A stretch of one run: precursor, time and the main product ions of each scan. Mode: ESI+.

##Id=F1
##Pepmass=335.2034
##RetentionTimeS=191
         m/z         相対強度
     92.0571           53
     95.0824           50
    105.0360           68
    107.0508           55
    107.0857           55
    111.0790           63
    119.0918           63
    137.0996           55
    139.0060           55
    144.9931           63
    147.0836           60
    149.0615           88
    151.0659           60
    165.0553          100
    187.1209           55
    208.0820           60
    217.1416           55
    226.0714           65
    233.1273           53
    249.0778           70
    258.0824           75
    265.0832           60
    267.0941           60
    273.0575           65
    276.1184           53
    290.1019           68
    293.0371           57
    298.1345           53
END

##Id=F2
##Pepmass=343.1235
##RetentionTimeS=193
         m/z         相対強度
    105.0329           57
    106.0337           10
    109.1055           11
    111.0413           13
    122.0361           13
    126.0316            8
    135.0816            8
    137.0605           27
    138.0313           18
    140.0461           24
    149.0594           13
    155.0728           13
    163.0759          100
    164.0809           15
    181.0495           85
    182.0499           15
    199.0631           12
    200.0610           13
    203.0476            9
    230.0832            9
    240.0945            8
    283.0257           12
    283.0815            9
    293.1717           10
    295.1263           10
    325.0919           34
    326.0927           12
    326.2337           11
END

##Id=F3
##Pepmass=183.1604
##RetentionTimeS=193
         m/z         相対強度
     95.0476            4
     97.0625            5
    107.0837            4
    108.0199            5
    114.0302            5
    119.0831            5
    123.0075            4
    123.0428            4
    125.0225            4
    125.0578            5
    126.0700            5
    127.0942            4
    135.1140            6
    137.0228            5
    140.0747            5
    145.0195            4
    147.0739            5
    153.0567           16
    153.1051            4
    156.1388          100
    157.0843            5
    157.1426           21
    164.1447            5
    165.1039            5
    167.1077            4
    168.0551            4
    172.0755            5
    181.0501           67
END

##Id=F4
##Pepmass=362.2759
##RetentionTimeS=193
         m/z         相対強度
     95.0863            6
    105.0335           10
    105.0679            7
    106.0390            6
    107.0878            5
    109.1005            7
    121.1016            6
    135.1155            6
    163.0754           32
    164.0791           10
    173.0868            6
    181.1266           12
    183.1525            7
    214.1423            6
    215.1793           13
    217.1093            9
    233.1885           23
    251.2010           53
    252.1689            5
    252.2043           11
    269.2089            5
    280.2280           24
    307.1533            6
    308.2218           34
    309.2223           11
    326.2328          100
    327.2343           21
    328.2457            6
END

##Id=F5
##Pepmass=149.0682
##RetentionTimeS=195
         m/z         相対強度
    104.9912            4
    105.0338          100
    106.0375           14
    109.0639            4
    109.1013            4
    109.9232            4
    112.9647            4
    128.9976            4
    131.0518            5
END

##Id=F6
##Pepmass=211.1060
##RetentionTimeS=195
         m/z         相対強度
    105.0334           31
    106.0357            5
    149.0312            3
    149.0598          100
    150.0621           15
    151.0649            4
    181.0511            2
    187.1155            2
    193.1194            2
    209.1532            3
END

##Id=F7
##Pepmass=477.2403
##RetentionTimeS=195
         m/z         相対強度
    107.0480            8
    149.1429            8
    151.0400           29
    169.0515           15
    183.1047            8
    189.0688           10
    205.0980            9
    211.0736           15
    212.0821           12
    219.0765           12
    223.0718           14
    231.0916           13
    233.0861           13
    237.0907           17
    266.1375            8
    267.1562           15
    279.1360           73
    280.1407           20
    292.1442            7
    295.0864           11
    297.1474          100
    298.1507           28
    312.0829            7
    313.0939           14
    378.1640            9
    461.1526           12
    475.1818            8
    475.2252           10
END

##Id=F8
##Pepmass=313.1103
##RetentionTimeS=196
         m/z         相対強度
     96.9920            7
    105.0331           35
    107.0487            7
    108.9809            8
    113.9750            7
    127.0090           10
    127.0426            7
    137.0950            7
    143.0912            6
    149.0597          100
    151.0378           25
    155.0475            7
    167.1079            7
    191.1433            8
    198.1504            7
    207.0965            7
    236.1320            7
    237.0997           10
    241.1154            7
    241.1555            7
    249.0402            7
    249.0779            7
    249.1312            8
    274.1264            7
    279.1367           21
    295.0757           12
    295.1871            7
    311.1487            8
END

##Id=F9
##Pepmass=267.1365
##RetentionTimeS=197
         m/z         相対強度
     95.0882           28
     99.0808           26
    127.0762           23
    128.0644           28
    131.0791           23
    135.0423           25
    141.0601           24
    148.9632           24
    151.0724           24
    153.0903           24
    161.1272           23
    167.1130           23
    169.0825           29
    171.1156           23
    185.1379           27
    191.1056           31
    193.0918           24
    213.1258           35
    239.1403           23
    244.0822           30
    245.0471           35
    245.1146           24
    247.0928           26
    247.1360           28
    249.1118           26
    249.1490          100
    257.1250           26
    265.1389           67
END

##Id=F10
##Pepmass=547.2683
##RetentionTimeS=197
         m/z         相対強度
    102.1120           15
    119.0852           15
    121.0308           15
    152.1151           17
    153.0853           17
    167.1078           20
    185.0947           20
    200.1369           15
    213.0765           16
    213.1635           18
    225.1426           17
    233.0767           15
    247.0971           15
    267.1155           24
    284.1049           15
    305.1340           33
    306.1388           16
    335.1834           17
    337.1027          100
    343.0959           17
    361.1192           16
    365.1320           34
    367.2129           17
    434.1431           20
    457.1901           15
    518.1821           17
    534.4989           17
    541.7821           17
END

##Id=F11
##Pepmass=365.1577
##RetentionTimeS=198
         m/z         相対強度
    110.9785           23
    122.0940           26
    125.0959           28
    141.0553           40
    177.0814           26
    200.1369           24
    203.1467           26
    215.1781           45
    217.1651           26
    229.1190           24
    242.1322           23
    243.1029           26
    251.1235           82
    251.1847           25
    252.1373           31
    253.1771           23
    269.1583           23
    270.0953           23
    272.1186           26
    284.0714           24
    286.1059           28
    291.1987           42
    293.1120           30
    309.1670          100
    310.1647           26
    312.1039           31
    350.2074           24
    363.1779           56
END

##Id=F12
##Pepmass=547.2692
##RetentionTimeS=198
         m/z         相対強度
     91.0583           11
    131.0768           10
    140.9987           10
    153.0214           11
    181.0538           18
    181.1247           10
    209.1181           14
    227.1289           17
    233.1182           12
    243.0892           11
    251.1610           12
    253.1096           11
    327.8629           11
    329.1953           10
    335.1834           11
    337.1032          100
    338.1045           25
    353.1607           13
    365.1317           11
    370.1986           12
    371.1671           14
    375.1425           11
    382.1261           11
    385.1404           12
    390.0964           12
    467.1671           10
    488.6826           13
    511.2590           12
END

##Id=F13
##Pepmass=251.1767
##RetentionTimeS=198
         m/z         相対強度
    118.9898           62
    134.0621           62
    134.0782           57
    145.0242           70
    145.0817           52
    147.0812           50
    150.0695           57
    153.0558           55
    159.1158           50
    167.0333           48
    173.0955           70
    174.0989           55
    175.1183           52
    175.1499           57
    179.0794           65
    184.9621           55
    185.1028           70
    188.0468           52
    195.0945           50
    199.0302           52
    207.1337           50
    217.1974           52
    227.0561           55
    229.0813           52
    232.0841           60
    233.1668           52
    235.1323           52
    249.1452          100
END

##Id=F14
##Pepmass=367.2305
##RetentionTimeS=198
         m/z         相対強度
    109.0673            4
    119.0896            4
    139.0154            3
    167.0410            3
    167.0719            4
    167.1002            4
    195.0965            3
    197.1217            4
    206.0848            4
    213.0881            4
    227.0351            3
    232.1387            3
    235.1049            4
    244.1114            4
    251.1274           15
    252.1324            5
    271.1257            4
    294.1358            5
    309.1667           11
    310.1679            6
    332.2192            3
    349.1977            4
    350.1692            4
    350.1946            6
    364.3267            4
    365.1366          100
    365.1910           20
    365.2281            5
END

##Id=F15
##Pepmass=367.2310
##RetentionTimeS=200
         m/z         相対強度
    107.0902            4
    123.0406            6
    127.1032            3
    151.0723            3
    161.1196            3
    195.1031            3
    201.0889            3
    203.0986            3
    207.0994            3
    208.1086            6
    223.1286            5
    234.1256            3
    243.0945            5
    245.1116            3
    249.1563            3
    251.1247           16
    252.1254            4
    273.0882            3
    291.1519            6
    292.1545            4
    293.1394            4
    309.1638           14
    310.1718            3
    323.0813            3
    335.2087            3
    349.1689            3
    365.1350          100
    365.1884           23
END

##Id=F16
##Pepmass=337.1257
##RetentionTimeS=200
         m/z         相対強度
     91.0526           13
    105.0707           11
    120.0833           12
    123.0803           14
    147.0812           13
    148.0086           14
    161.1348           14
    163.1120           12
    179.0750           12
    179.1486           12
    188.0523           14
    193.0338           17
    221.0916           21
    222.0801           13
    226.1193           12
    235.0836           11
    235.1476           11
    237.1221           13
    245.1458           13
    254.1589           13
    263.0944           13
    273.1364           13
    285.1785           13
    299.1425           13
    319.1526           13
    323.0956           13
    328.3059           13
    335.1805          100
END

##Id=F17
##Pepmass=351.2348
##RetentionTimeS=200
         m/z         相対強度
    116.0648           40
    149.0968           46
    150.1183           44
    151.0968           54
    167.1047           65
    183.1065           36
    185.1120           38
    195.0725           41
    208.0563           36
    229.0771           35
    235.0917          100
    236.1335           49
    251.0494           40
    257.1985           35
    260.1951           35
    265.1465           38
    267.0553           36
    283.7935           51
    293.1355          100
    299.1289           51
    305.2711           40
    308.0601           48
    323.1064           44
    325.1203           41
    327.1506           38
    333.2032           71
    349.1605           59
    349.1938           67
END

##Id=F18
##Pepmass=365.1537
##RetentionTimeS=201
         m/z         相対強度
     87.9061           16
     91.0545           17
    119.0832           21
    125.0959           23
    135.0378           16
    149.0965           27
    156.1090           20
    163.1138           18
    167.0683           21
    193.0422           20
    234.1213           17
    237.1613           17
    241.2143           17
    243.0972           17
    244.1165           19
    251.1256          100
    252.1375           22
    255.1712           20
    265.1397           17
    291.2241           19
    293.1274           26
    309.1680           42
    313.1905           19
    337.0826           19
    342.1613           26
    362.8672           19
    363.1259           22
    363.1796           29
END

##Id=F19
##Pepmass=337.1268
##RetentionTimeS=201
         m/z         相対強度
    110.0734           13
    130.0658           18
    133.0649           15
    133.1039           17
    135.1025           18
    145.1033           16
    149.0580           20
    175.1105           13
    179.1043           15
    203.1497           18
    211.1220           20
    219.0328           15
    219.0975           15
    221.1685           15
    222.0735           14
    226.1044           15
    245.0525           15
    246.0901           17
    248.1437           15
    249.1282           16
    258.1273           16
    267.1755           16
    268.0603           14
    270.0628           15
    279.1326           18
    302.1732           15
    303.1681           15
    335.1815          100
END

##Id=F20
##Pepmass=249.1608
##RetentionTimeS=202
         m/z         相対強度
    102.0498           80
    105.0381           63
    107.0488           80
    112.9943           57
    113.9665           66
    115.0538           69
    119.0159           57
    120.0812           60
    123.0473           57
    128.0622           71
    128.9413           54
    142.0751           60
    145.0986           66
    147.1198           60
    148.0861           60
    163.0918           71
    180.1561           60
    181.1235           54
    183.0473           60
    209.0655           60
    210.0918           74
    211.0749           60
    213.1201           57
    227.0742           69
    233.1153           60
    237.0972           51
    241.0784           69
    247.0996          100
END

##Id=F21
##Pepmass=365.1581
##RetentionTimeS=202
         m/z         相対強度
    107.0838           32
    109.1003           36
    125.0982           33
    131.0905           40
    133.0741           36
    167.0731           59
    183.1054           60
    196.0791           34
    197.1218           33
    245.1428           36
    245.2082           36
    251.1252           92
    257.1730           34
    261.1550           37
    272.0663           32
    273.1793           33
    291.1567           58
    292.2241           44
    309.1150           34
    309.1645          100
    317.0945           32
    317.1621           40
    318.1505           38
    327.2118           32
    337.2213           32
    355.6576           32
    361.1572           32
    363.1794           82
END

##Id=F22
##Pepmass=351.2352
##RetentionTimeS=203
         m/z         相対強度
    103.0743           45
    115.0602           34
    123.0836           47
    147.1030           41
    151.0936           33
    172.0560           34
    173.0472           27
    187.1075           27
    191.0571           39
    191.1340           27
    207.0995           44
    209.0692           58
    211.0700           28
    235.0908           74
    255.7656           39
    258.1848           33
    271.1231           40
    277.1049           38
    289.1361           65
    293.1337           42
    307.1389           81
    313.1342           29
    315.1819           28
    333.0064           28
    347.9082           28
    348.1456           35
    349.1428           45
    349.1982          100
END

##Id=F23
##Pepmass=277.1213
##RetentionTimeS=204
         m/z         相対強度
    110.9702           47
    121.0703           44
    128.0645           47
    135.1141           49
    145.0723           49
    149.0945           53
    149.1285           53
    165.0913           47
    185.0462           44
    192.1096           49
    193.1500           62
    199.0740           96
    199.1145           53
    199.1482           44
    211.0816           58
    215.1483           87
    218.0805           47
    225.1070           56
    229.0561           47
    231.1010           51
    232.1631           49
    236.1001           56
    237.0451           49
    241.1835           56
    245.0620           47
    247.1425           60
    257.2497           60
    262.1427          100
END

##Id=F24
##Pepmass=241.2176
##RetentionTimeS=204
         m/z         相対強度
     95.0875           25
     97.0685           13
    105.0748           15
    107.0920           13
    109.0661           14
    123.1164           15
    139.1093           13
    143.0224           13
    143.1107           15
    154.1304           13
    162.0803           16
    163.0812           31
    164.0812           15
    173.0486           23
    175.0869           14
    178.0699           18
    198.0918           26
    201.1060           13
    205.1209           13
    209.1167           13
    218.0952           14
    221.1174           16
    222.1532           14
    225.0832           16
    229.0802           15
    232.1329           16
    239.0892          100
    239.1270           30
END

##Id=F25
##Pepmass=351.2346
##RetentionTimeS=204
         m/z         相対強度
    101.0600           73
    108.0427           56
    110.0192           61
    117.0609           59
    121.0681           59
    121.1031           68
    129.1017           56
    133.0649           54
    142.0846           59
    145.9814           66
    149.0702           63
    181.0623           59
    185.1148           61
    188.0907           54
    191.0556           56
    193.0699           61
    214.0763           85
    233.1154           63
    235.0929           61
    274.2090           59
    303.1474           59
    307.1482           93
    312.6666           73
    317.1394           68
    320.1398           59
    333.1429           85
    349.1664           63
    349.1972          100
END

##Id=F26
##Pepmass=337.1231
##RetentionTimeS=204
         m/z         相対強度
    115.0880           23
    145.1058           19
    165.0913           21
    167.1055           18
    168.1017           18
    170.9936           18
    173.0695           19
    181.0781           18
    184.0899           19
    186.1351           17
    189.1229           19
    197.0270           18
    213.0767           20
    223.1365           19
    245.0838           40
    245.1492           18
    253.0983           19
    256.1187           24
    286.0558           25
    300.1168           20
    302.1422           18
    305.2400           18
    311.0864           17
    319.2794           17
    321.2365           21
    322.1602           21
    335.1770          100
    335.3401           20
END

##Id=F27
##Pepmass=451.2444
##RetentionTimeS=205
         m/z         相対強度
    101.0612            3
    111.0439           13
    129.0558            3
    155.0703           19
    156.0744            3
    173.0811           25
    174.0854            3
    199.0966            2
    217.1071          100
    218.1106            8
    235.1190            6
    261.1337           19
    323.1691            5
    324.1718            2
    327.1413            2
    345.1533            9
    389.1780           10
    390.1838            3
    433.2071           64
    434.2108           11
    435.2150            4
END

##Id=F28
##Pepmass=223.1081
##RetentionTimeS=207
         m/z         相対強度
    107.0826           47
    109.0285           69
    123.9909           51
    131.0850           49
    139.1116           47
    143.0580           59
    143.0862           49
    147.0572           49
    147.0773           51
    149.0945           71
    151.1113           47
    156.9823           53
    161.0972           74
    162.0778           53
    165.0504           45
    165.0902           45
    167.0669           45
    179.1040           69
    189.9660           45
    193.0229           51
    198.0890           53
    201.0780           47
    203.1611           45
    207.0380           49
    207.1366          100
    208.1396           49
    213.0854           49
    221.1420           55
END

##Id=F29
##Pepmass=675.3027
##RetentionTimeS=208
         m/z         相対強度
    105.0708           16
    119.0826            9
    125.0597           12
    131.0527           11
    137.0618           16
    151.0394          100
    152.0435            9
    163.0734           13
    169.0506           15
    181.0478           31
    205.0843            8
    221.1202           10
    295.1312           15
    313.0901           94
    313.1555            9
    314.0995           30
    315.0997            9
    327.1666           17
    331.1532            9
    337.1043           11
    343.1049           18
    344.0988           11
    365.1374           21
    365.1901           14
    471.2017           10
    490.0246            9
    621.0363            8
    639.3848            9
END

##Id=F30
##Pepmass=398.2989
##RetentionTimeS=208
         m/z         相対強度
    103.0757           94
    104.0834           16
    117.0900           31
    129.0901           78
    133.0857           34
    137.0206           13
    147.1020          100
    173.1162           80
    177.1116           18
    200.0697           13
    217.1424           21
    221.1398           15
    223.0965           51
    225.1100           19
    235.1559           13
    241.1094           18
    254.1750           14
    265.1644           16
    275.0625           13
    280.1444           14
    303.1419           17
    341.1508           16
    347.2115           15
    363.2405           19
    379.2247           17
    381.1127           14
    381.2467           49
    396.1958           15
END

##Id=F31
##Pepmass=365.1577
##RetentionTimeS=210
         m/z         相対強度
     95.0826           43
    124.0884           36
    159.0468           38
    160.9886           38
    163.0741           38
    164.0761           43
    165.0851           36
    167.0722           38
    179.1098           38
    185.0949           36
    192.1042           61
    198.0694           43
    207.1397           52
    217.7988           45
    241.1558           39
    243.0945           52
    247.1191           38
    249.1032           38
    251.0937           36
    264.1100           46
    275.1680           41
    285.0949           39
    291.1904           45
    302.0800           41
    320.2110           41
    331.2419           38
    331.2672           38
    363.1768          100
END

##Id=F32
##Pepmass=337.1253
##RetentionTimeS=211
         m/z         相対強度
    107.0859           22
    124.0662           26
    127.1212           21
    133.1062           21
    147.0427           24
    159.0292           21
    185.1165           22
    189.1420           25
    199.0584           25
    205.0786           25
    213.0332           23
    225.1607           21
    239.1313           23
    246.1838           25
    247.1257           21
    259.1314           25
    279.1202           25
    283.1040           22
    284.0784           22
    293.1003           36
    294.1736           21
    295.0916           23
    296.2473           25
    297.1137           22
    303.1725           24
    335.1411           33
    335.1828          100
    335.2213           36
END

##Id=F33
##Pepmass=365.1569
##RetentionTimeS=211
         m/z         相対強度
     91.0545           34
    101.0620           30
    115.0560           29
    120.0856           31
    131.0883           29
    143.1127           29
    167.1106           31
    169.9888           29
    175.0843           35
    183.0446           36
    185.1129           45
    191.0940           29
    205.1213           29
    209.0930           31
    209.1160           32
    215.0520           38
    225.1008           31
    233.0911           29
    243.0986           51
    268.1255           30
    271.1096           38
    275.1996           35
    277.1207           31
    293.2194           30
    323.1494           34
    329.1931           43
    363.1423           47
    363.1796          100
END

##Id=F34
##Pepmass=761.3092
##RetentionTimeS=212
         m/z         相対強度
    105.0715            6
    123.0451            5
    167.0707           12
    181.0489          100
    182.0507           20
    199.0590           19
    205.0856           11
    209.1217            5
    235.0973            8
    235.1355            5
    247.0916            6
    251.1314            5
    253.1507            5
    265.1057           16
    276.0790            5
    330.1086            5
    343.1024           46
    344.1054           14
    345.1076            7
    383.1424           14
    384.1555            5
    385.1597           10
    401.1598           27
    402.1658            8
    417.1431            5
    661.2379            5
    707.2369            6
    743.2556            7
END

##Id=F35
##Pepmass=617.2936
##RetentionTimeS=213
         m/z         相対強度
    105.0708           39
    107.0486           52
    119.0507           36
    141.0862           35
    163.0842           35
    170.9936           38
    175.1448           41
    181.1022           35
    191.1078           35
    202.1336           35
    227.1282           39
    262.1521           36
    265.1514           36
    301.1372           39
    322.1137           36
    337.1886           36
    393.0595           52
    443.2725           36
    469.6807           38
    473.1603           41
    479.2349           48
    480.0535           39
    490.8127           39
    496.3080           44
    520.9519           38
    548.7332           39
    554.5099           45
    614.2397          100
END

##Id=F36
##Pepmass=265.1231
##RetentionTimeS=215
         m/z         相対強度
    102.0488            9
    104.0764            7
    115.0552           12
    116.0627            7
    120.0311            8
    129.0708           11
    130.0437           11
    145.0664           10
    147.0449           19
    156.0587           16
    157.0221            7
    157.0614            7
    173.0606           63
    174.0619           16
    178.1415            8
    189.1255           11
    190.0629           24
    191.0674           12
    203.0718           26
    205.0853          100
    206.0866           13
    216.1000            8
    217.0858           49
    223.0933           13
    235.0928           10
    235.1203            7
    249.1473            9
    263.1187            8
END

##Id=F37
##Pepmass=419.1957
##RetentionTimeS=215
         m/z         相対強度
    117.0694           15
    145.0643           41
    146.0665           13
    155.0601           15
    156.0576           23
    167.0696           31
    173.0612           29
    174.0686           13
    190.0617           37
    191.0672           13
    205.0865          100
    206.0865           18
    217.0864           49
    218.0816           11
    235.0981           50
    236.0992           13
    247.0931           21
    265.1060           27
    266.1095           17
    323.1273           11
    330.1088           32
    331.1187           16
    351.1245           13
    383.1521           42
    384.1508           11
    401.1593           36
    403.2388           11
    419.1964           13
END

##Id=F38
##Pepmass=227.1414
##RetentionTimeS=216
         m/z         相対強度
     91.0550            9
     95.0867            8
     97.0281            8
    107.0498            9
    107.0854            9
    109.1020           17
    115.0535           11
    118.0763           11
    119.0857           10
    121.0992           16
    123.0794            9
    125.0602            6
    128.0599           10
    135.1161           39
    145.1028           14
    146.1035           21
    149.0608           21
    163.1111           95
    164.0632            7
    164.1166           13
    165.0401            6
    181.1221           25
    186.0455            6
    191.1024            9
    207.1395            8
    209.1171          100
    210.1175           27
    211.1277           11
END

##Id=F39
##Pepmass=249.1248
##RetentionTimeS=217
         m/z         相対強度
    105.0300           58
    107.0509           65
    122.1051           55
    133.1016           55
    135.1141           52
    149.0933           45
    151.0675           58
    161.0954          100
    162.1283           67
    165.0912           52
    173.1558           52
    179.0849           70
    189.1283           58
    191.1026           50
    192.1068           50
    193.0719           60
    195.0558           58
    204.0008           52
    221.0848           40
    223.1691           47
    227.1113           70
    233.1548           47
    235.0715           50
    238.0502           62
    247.1422           37
END

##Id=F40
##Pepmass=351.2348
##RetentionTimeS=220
         m/z         相対強度
     95.0477           21
    107.0900           28
    110.0735           25
    121.1054           21
    124.0397           27
    128.0713           21
    133.1089           29
    145.0987           27
    149.0945           26
    165.0888           21
    181.1183           21
    183.1039           23
    195.1022           36
    211.1366           26
    225.0475           23
    235.1265           23
    236.0849           24
    249.1517           35
    255.1715           21
    257.1143           22
    271.0934           24
    271.2080           23
    273.0514           22
    277.0547           23
    318.0408           22
    333.1119           25
    349.1578           75
    349.1974          100
END

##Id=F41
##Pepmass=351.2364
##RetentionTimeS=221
         m/z         相対強度
     97.0665           16
    101.0540           15
    109.0703           21
    111.0813           15
    135.0748           18
    151.0333           15
    153.1274           18
    175.1553           16
    181.0886           16
    193.1196           15
    217.0863           16
    219.9992           16
    223.1483           23
    225.1070           24
    233.1154           15
    237.0757           16
    243.1297           16
    244.0887           15
    248.0937           16
    249.1462           15
    263.0822           15
    268.1353           15
    293.1752           16
    297.1138           17
    333.1989           22
    338.0948           15
    341.1985           19
    349.1946          100
END

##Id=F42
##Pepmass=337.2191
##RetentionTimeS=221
         m/z         相対強度
     99.0493           23
    107.0488           23
    128.0614           25
    143.1056           23
    149.0775           24
    170.1185           21
    171.1185           23
    179.1089           24
    201.1483           27
    202.1619           21
    206.1050           22
    207.0796           22
    221.1066           23
    226.1315           23
    229.0712           23
    250.1210           24
    252.0966           23
    259.0195           22
    271.0671           22
    291.0546           21
    295.0473           25
    299.2219           25
    317.1735           26
    319.1586           22
    327.1256           23
    335.1860          100
    335.2156           32
    335.2234           35
END

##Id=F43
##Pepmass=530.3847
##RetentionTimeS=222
         m/z         相対強度
    103.0749           83
    129.0700           35
    129.0893           55
    135.0794           38
    147.1012          100
    173.1202           59
    214.0355           38
    217.0803           48
    217.1434           35
    219.1005           35
    231.0827           49
    253.1299           44
    259.0610           51
    261.1646           46
    301.1613           34
    312.1639           35
    337.1942           51
    357.1291           54
    359.1931           48
    362.1404           46
    370.1262           38
    445.2841           39
    456.6508           44
    493.2841           46
    495.2557           48
    513.3216           46
    514.3280           63
    528.8007           45
END

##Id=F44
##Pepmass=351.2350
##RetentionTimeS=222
         m/z         相対強度
     95.0825           13
    109.0651           17
    119.0847           13
    131.0860           13
    141.0224           17
    141.0938           13
    142.9795           16
    143.0865           13
    149.0944           14
    168.0862           13
    181.0818           13
    195.0975           14
    196.0763           14
    201.0918           14
    205.1298           14
    210.1259           15
    211.0671           14
    221.1212           13
    224.0759           14
    247.2081           14
    251.1219           13
    263.0899           15
    265.0897           14
    267.1648           17
    273.1596           14
    302.1905           14
    333.1697           26
    349.1959          100
END

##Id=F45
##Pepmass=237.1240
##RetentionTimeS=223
         m/z         相対強度
     95.0515           49
     97.0704           51
    105.0332           83
    120.0637           51
    125.0981           49
    131.0860           66
    133.1039           71
    135.1163           56
    137.1300           49
    138.0933           49
    163.0743          100
    163.1096           61
    170.1236           51
    175.1552           54
    178.1600           54
    180.0974           68
    190.1167           51
    193.1527           54
    194.9558           68
    196.0818           54
    197.0288           56
    199.0667           59
    201.1510           54
    205.1326           54
    217.1154           59
    219.0887           54
    223.0472           61
    235.1331           95
END

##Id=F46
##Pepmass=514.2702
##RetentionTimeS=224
         m/z         相対強度
    107.0858           12
    109.0993           11
    139.0764           13
    155.0704           26
    157.0993           12
    191.0692           10
    193.0974           14
    215.2619           10
    217.1064           18
    218.1125           18
    219.0741           41
    220.0766           23
    239.0850           11
    261.1301           13
    263.1445           11
    281.1114           35
    282.1158           15
    291.1494           11
    323.1679           23
    338.1164           10
    391.1531           22
    415.2381           17
    429.2643           11
    476.5396           11
    481.2240           11
    497.2098          100
    498.2176           38
    511.2704           12
END

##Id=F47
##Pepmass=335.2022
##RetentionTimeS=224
         m/z         相対強度
    106.0349           62
    115.0559           62
    133.9747           54
    139.0740           87
    149.0607           54
    150.0628          100
    153.1002           54
    162.0650           67
    165.0886           51
    179.0050           51
    181.0749           51
    183.1172           51
    205.0500           62
    206.9907           54
    209.1102           56
    211.0728           54
    221.0827           54
    222.0861           56
    234.1212           51
    257.2463           56
    261.1453           59
    269.0736           56
    275.1249           51
    299.1889           87
    300.1648           59
    304.1603           62
    305.1737           64
    333.1771           85
END

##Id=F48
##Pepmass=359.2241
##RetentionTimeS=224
         m/z         相対強度
    105.0342           35
    107.0611            7
    107.0833            6
    109.1034            7
    112.1420            8
    124.0816            6
    125.0981            6
    127.0718            6
    146.0726            7
    153.0901            7
    155.0846            6
    163.0753          100
    164.0754            6
    167.1079            6
    177.0683            6
    179.0768            8
    183.1226            6
    212.1082            6
    271.0702            7
    279.1699            8
    303.1832            8
    307.2475            6
    325.2031            9
    327.1254            7
    327.2117            6
    329.1035           20
    342.2017            8
    357.1666            7
END

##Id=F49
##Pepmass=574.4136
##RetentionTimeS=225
         m/z         相対強度
    103.0734           47
    119.0875           18
    127.1122           17
    129.0887           28
    147.1014           30
    150.1134           17
    173.1160           62
    177.1130           31
    187.0748           17
    191.1462           16
    217.1428           18
    227.1715           18
    233.0789           24
    235.1519           21
    261.1086           25
    261.1731           23
    268.0790           18
    269.0769           17
    283.1273           17
    304.2366           17
    337.1045           59
    365.1341          100
    366.1398           26
    379.2167           17
    390.8981           21
    521.2739           18
    557.3517           35
    558.3529           21
END

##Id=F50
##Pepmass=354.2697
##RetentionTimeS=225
         m/z         相対強度
    103.0755           27
    105.0320           10
    111.0812            9
    118.0763           10
    139.9759           10
    147.1024           35
    151.0723            9
    151.1139            9
    191.1297           10
    195.1586           10
    199.0808           10
    214.1111           12
    217.1359           10
    222.0743           11
    227.1698            9
    235.1303           10
    235.1568            9
    238.0869            9
    261.1357            9
    267.0618            9
    297.0485            9
    305.0800           10
    320.0827            9
    320.1965            9
    334.1430           10
    338.1384           10
    351.2114           34
    352.2146          100
END

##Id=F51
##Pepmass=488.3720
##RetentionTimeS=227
         m/z         相対強度
    103.0781           76
    107.0838           56
    119.0853           89
    123.1179           58
    131.1089           56
    143.0841           58
    143.1072           56
    147.1019          100
    163.0842           62
    177.1093           73
    204.0860           76
    219.1549           53
    221.1389           71
    276.1020           53
    279.1367           56
    285.1517           69
    307.2161           53
    333.1986           60
    360.1339           56
    371.6655           58
    419.6745           58
    429.2643           60
    451.2565           71
    451.4013           71
    453.2535           60
    471.3182           58
    472.3244           73
    476.1838           53
END

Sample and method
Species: Homo sapiens
Mass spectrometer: maXis
Material: skin swab
Data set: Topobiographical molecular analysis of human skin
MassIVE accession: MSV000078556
